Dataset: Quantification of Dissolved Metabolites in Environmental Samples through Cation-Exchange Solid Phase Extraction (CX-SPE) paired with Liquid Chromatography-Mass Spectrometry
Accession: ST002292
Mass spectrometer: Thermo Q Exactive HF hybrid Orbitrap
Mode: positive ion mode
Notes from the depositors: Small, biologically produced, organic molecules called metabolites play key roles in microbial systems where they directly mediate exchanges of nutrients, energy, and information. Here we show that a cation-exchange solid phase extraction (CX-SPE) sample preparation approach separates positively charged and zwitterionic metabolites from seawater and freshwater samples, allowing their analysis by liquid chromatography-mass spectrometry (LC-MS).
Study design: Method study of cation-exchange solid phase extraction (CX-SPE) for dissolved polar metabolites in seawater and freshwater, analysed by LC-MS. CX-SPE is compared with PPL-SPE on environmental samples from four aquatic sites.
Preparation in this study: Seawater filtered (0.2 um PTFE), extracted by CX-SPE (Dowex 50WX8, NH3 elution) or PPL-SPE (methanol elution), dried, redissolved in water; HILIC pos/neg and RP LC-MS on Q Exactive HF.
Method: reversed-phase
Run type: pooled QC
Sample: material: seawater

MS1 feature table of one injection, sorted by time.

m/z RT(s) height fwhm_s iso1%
208.118 42 1.7e5 2 -
192.024 42 1.7e5 2 -
445.946 42 1.6e5 2 -
382.890 42 1.6e5 2 -
232.926 42 1.4e5 1 -
350.849 42 1.2e5 2 -
101.071 42 1.2e5 8 -
563.075 42 1.2e5 2 -
136.022 42 6.2e5 4 -
117.066 42 5.4e5 2 -
111.056 42 5.3e5 2 -
161.092 42 4.8e5 2 -
266.123 42 4.7e5 2 -
244.079 42 4.1e5 4 -
95.019 42 3.3e5 6 -
176.092 42 2.9e5 2 -
90.092 42 2.5e5 2 -
360.969 42 2.0e5 2 -
339.038 42 1.5e5 4 -
478.097 42 1.4e5 2 -
225.196 42 1.3e5 6 -
217.082 42 1.2e5 5 -
164.128 43 3.4e5 2 -
166.107 43 2.7e5 4 -
119.084 43 2.5e5 2 -
99.056 43 2.4e5 3 -
198.085 43 2.2e5 3 -
268.980 43 1.8e5 5 -
140.038 43 1.8e5 4 -
142.098 43 1.8e5 2 -
120.102 43 1.8e5 2 -
126.104 43 1.8e5 1 -
329.057 43 1.4e5 2 -
161.094 43 1.2e5 1 -
117.103 43 1.2e5 4 -
355.900 43 3.9e5 2 -
275.991 43 3.9e5 2 -
371.187 43 3.4e5 4 -
270.922 43 3.3e5 2 -
440.877 43 3.0e5 2 -
